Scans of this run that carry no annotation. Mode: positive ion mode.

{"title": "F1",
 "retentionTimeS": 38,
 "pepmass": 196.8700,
 "peaks": {"80.9481": 11, "111.0554": 6, "126.0663": 2, "138.0663": 100}}

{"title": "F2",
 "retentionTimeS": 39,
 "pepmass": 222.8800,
 "peaks": {"123.0805": 3, "164.9207": 100, "181.9779": 3, "199.9890": 4, "205.0970": 8}}

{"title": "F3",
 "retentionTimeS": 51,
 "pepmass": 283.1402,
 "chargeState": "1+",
 "peaks": {"81.0451": 10, "98.0604": 4, "99.0444": 2, "111.0443": 13, "111.0556": 5, "116.0709": 6, "122.0715": 17, "123.0796": 4, "138.0664": 100, "139.0981": 8, "140.0821": 5, "165.0771": 5, "167.0931": 11, "196.1087": 10, "237.1361": 9, "238.1192": 6, "251.0261": 4, "253.1291": 7, "255.1452": 11, "265.0821": 9, "265.1293": 8, "283.1379": 94}}

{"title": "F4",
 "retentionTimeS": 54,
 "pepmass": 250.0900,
 "peaks": {"148.0619": 15, "186.0777": 5, "204.0874": 6, "232.0831": 100, "250.0925": 28}}

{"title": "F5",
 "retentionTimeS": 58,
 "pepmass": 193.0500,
 "peaks": {"81.0337": 2, "84.0572": 61, "87.0265": 5, "97.0286": 17, "129.0370": 3, "143.0164": 6, "147.0476": 100, "157.0321": 3, "161.0270": 14, "193.0530": 12}}

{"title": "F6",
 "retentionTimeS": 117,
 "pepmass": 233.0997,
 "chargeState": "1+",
 "peaks": {"215.0474": 5, "215.0895": 100, "233.0998": 92}}

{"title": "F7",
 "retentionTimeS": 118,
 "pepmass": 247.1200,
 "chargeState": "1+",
 "peaks": {"215.0894": 100, "229.0691": 5}}

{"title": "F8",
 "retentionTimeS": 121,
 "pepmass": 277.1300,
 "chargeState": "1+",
 "peaks": {"151.0622": 3, "259.1152": 100, "277.1260": 76}}

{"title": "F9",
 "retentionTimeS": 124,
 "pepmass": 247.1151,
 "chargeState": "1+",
 "peaks": {"215.0894": 100, "247.1151": 49}}

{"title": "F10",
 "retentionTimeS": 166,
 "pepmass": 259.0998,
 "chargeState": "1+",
 "peaks": {"81.0337": 100, "99.0441": 43, "197.0809": 77}}

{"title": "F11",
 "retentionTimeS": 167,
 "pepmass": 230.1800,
 "peaks": {"125.0963": 4, "152.1071": 3, "153.0914": 3, "170.1178": 3, "180.1385": 5, "198.1490": 100}}

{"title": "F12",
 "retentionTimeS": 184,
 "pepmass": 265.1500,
 "peaks": {"81.0451": 3, "103.0391": 3, "115.0452": 2, "122.0714": 26, "123.0793": 29, "165.1139": 3, "167.0934": 4, "174.1026": 2, "177.1028": 2, "191.1295": 3, "193.1083": 3, "219.1498": 29, "220.0910": 12, "237.1167": 12, "247.1445": 100}}

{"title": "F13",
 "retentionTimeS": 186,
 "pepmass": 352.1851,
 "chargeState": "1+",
 "peaks": {"266.1840": 100, "308.1943": 57}}

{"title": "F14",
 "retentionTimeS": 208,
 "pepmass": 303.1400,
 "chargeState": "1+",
 "peaks": {"217.1052": 35, "245.0999": 3, "303.1408": 100}}

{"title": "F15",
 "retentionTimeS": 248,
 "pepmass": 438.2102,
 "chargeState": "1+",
 "peaks": {"240.1209": 100, "352.2214": 44, "394.2323": 32, "421.1596": 2, "438.2105": 46}}

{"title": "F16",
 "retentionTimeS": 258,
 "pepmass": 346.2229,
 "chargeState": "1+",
 "peaks": {"81.0703": 2, "93.0702": 2, "95.0858": 2, "102.0551": 36, "105.0700": 2, "107.0858": 1, "109.0650": 2, "119.0858": 3, "120.0657": 13, "121.1015": 1, "123.0813": 1, "133.1014": 3, "145.1018": 2, "147.0811": 2, "147.1172": 4, "159.1170": 2, "161.0968": 2, "181.0864": 2, "263.1650": 1, "293.1396": 1, "328.2129": 14, "346.2249": 100}}

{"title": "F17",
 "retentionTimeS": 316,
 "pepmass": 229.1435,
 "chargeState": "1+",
 "peaks": {"81.0701": 22, "85.0650": 21, "95.0855": 14, "107.0856": 48, "109.0649": 80, "109.1011": 14, "119.0857": 10, "123.0804": 23, "123.1169": 51, "124.1120": 12, "125.0965": 16, "135.0804": 79, "137.0961": 11, "143.1070": 12, "147.1169": 16, "165.1275": 29, "169.0863": 19, "175.1121": 34, "183.1381": 18, "193.1225": 55, "211.1321": 13, "229.1416": 100}}

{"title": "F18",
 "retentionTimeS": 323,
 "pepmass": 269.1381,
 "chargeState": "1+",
 "peaks": {"85.0287": 24, "95.0857": 21, "97.0650": 35, "101.0599": 21, "107.0859": 29, "109.0650": 56, "111.0444": 26, "121.1011": 25, "123.0806": 88, "125.0598": 23, "145.1015": 22, "163.1123": 32, "165.0912": 61, "169.0477": 28, "169.0864": 74, "191.1069": 27, "205.1223": 49, "209.1178": 26, "223.1334": 24, "233.1178": 36, "251.1272": 48, "269.1364": 100}}

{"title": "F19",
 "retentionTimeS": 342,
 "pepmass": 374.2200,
 "peaks": {"97.0258": 1, "250.1801": 2, "255.1568": 6, "260.1648": 1, "271.1510": 1, "313.1980": 19, "331.2086": 2, "356.2590": 2, "374.2172": 100}}

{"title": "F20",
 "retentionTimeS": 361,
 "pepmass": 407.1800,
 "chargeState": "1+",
 "peaks": {"105.0699": 1, "107.0850": 1, "133.1013": 1, "145.0738": 8, "157.0833": 1, "159.1171": 1, "185.1326": 1, "229.1219": 1, "233.0323": 1, "233.0535": 10, "247.1051": 5, "263.1239": 1, "273.0835": 1, "291.0950": 26, "305.1458": 7, "343.1535": 2, "349.1364": 8, "361.1621": 1, "371.1464": 1, "389.1570": 2, "389.1999": 1, "407.1763": 100}}

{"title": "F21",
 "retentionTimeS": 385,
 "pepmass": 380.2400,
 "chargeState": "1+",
 "peaks": {"99.0442": 3, "137.0962": 3, "165.0915": 5, "197.1332": 3, "215.1438": 5, "219.1386": 5, "233.1540": 4, "243.1385": 3, "251.1642": 54, "261.1487": 10, "279.1589": 100}}

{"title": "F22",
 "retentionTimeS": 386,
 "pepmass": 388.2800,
 "peaks": {"169.0861": 1, "202.1590": 2, "216.1752": 2, "217.1834": 1, "230.1545": 2, "245.1775": 15, "314.2474": 2, "370.2735": 1, "388.2852": 100}}

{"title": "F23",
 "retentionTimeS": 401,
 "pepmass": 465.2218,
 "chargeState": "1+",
 "peaks": {"145.0739": 8, "189.0637": 1, "197.1154": 5, "215.1258": 2, "233.0537": 11, "247.1048": 3, "291.0630": 1, "291.0950": 15, "305.1467": 7, "331.1261": 1, "349.1379": 11, "363.1898": 5, "389.1693": 1, "407.1778": 3, "447.2068": 1, "465.2208": 100}}

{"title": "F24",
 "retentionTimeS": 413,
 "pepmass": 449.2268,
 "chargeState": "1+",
 "peaks": {"123.0808": 1, "173.0687": 4, "197.1153": 5, "217.0588": 13, "255.1568": 27, "273.1662": 3, "449.2271": 100}}

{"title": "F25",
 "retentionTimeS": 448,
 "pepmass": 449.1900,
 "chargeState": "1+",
 "peaks": {"101.0602": 2, "145.0739": 17, "233.0533": 34, "247.1053": 2, "291.0946": 2, "305.1467": 28, "347.1558": 2, "349.1375": 85, "449.1889": 100}}

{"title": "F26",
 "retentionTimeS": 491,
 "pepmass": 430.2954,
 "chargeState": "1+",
 "peaks": {"79.0547": 3, "81.0336": 4, "81.0702": 8, "91.0542": 7, "93.0699": 11, "95.0492": 16, "95.0855": 8, "96.0809": 69, "97.0648": 6, "105.0698": 4, "107.0857": 4, "109.0650": 16, "112.0758": 59, "119.0856": 4, "121.0646": 9, "121.1011": 7, "123.0808": 3, "124.0759": 7, "126.0912": 8, "133.1013": 4, "412.2856": 3, "430.2931": 100}}

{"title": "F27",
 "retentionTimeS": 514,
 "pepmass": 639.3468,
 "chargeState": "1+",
 "peaks": {"75.0671": 1, "145.0733": 1, "178.0170": 1, "197.1154": 6, "223.1865": 1, "233.0533": 5, "255.1570": 15, "273.1667": 1, "313.2000": 2, "363.1881": 10, "371.2400": 2, "407.1779": 4, "421.2308": 8, "431.9680": 2, "465.2214": 2, "537.3056": 1, "639.3475": 100}}

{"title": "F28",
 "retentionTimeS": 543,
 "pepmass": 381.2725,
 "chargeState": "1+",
 "peaks": {"75.0844": 2, "79.1130": 2, "95.0494": 3, "95.0858": 2, "107.0857": 3, "109.0648": 3, "109.1015": 3, "123.0799": 3, "129.0480": 2, "139.0753": 3, "159.1169": 2, "209.2124": 2, "212.9594": 2, "234.2439": 2, "362.1972": 2, "381.2725": 100}}

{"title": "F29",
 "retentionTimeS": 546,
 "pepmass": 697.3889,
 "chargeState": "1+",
 "peaks": {"110.0079": 1, "118.0969": 2, "151.0471": 1, "197.1150": 4, "233.0538": 3, "255.1575": 11, "304.6825": 2, "313.1985": 21, "331.2081": 3, "363.1914": 9, "407.1810": 3, "479.2726": 10, "515.6550": 2, "523.2612": 3, "538.0623": 2, "697.3896": 100}}

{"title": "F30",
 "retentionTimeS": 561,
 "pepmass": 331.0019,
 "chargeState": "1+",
 "peaks": {"98.9843": 100, "100.9884": 3, "116.9946": 3, "174.9923": 6, "176.9893": 11, "267.0910": 8, "285.1005": 3}}

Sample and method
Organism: Pseudo-nitzschia subpacifica
MS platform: Q-Exactive
Material: culture dissolved organic matter
Extract: filtered (DOM)
Title: Pseudonitzschia Metabolomes
Keywords: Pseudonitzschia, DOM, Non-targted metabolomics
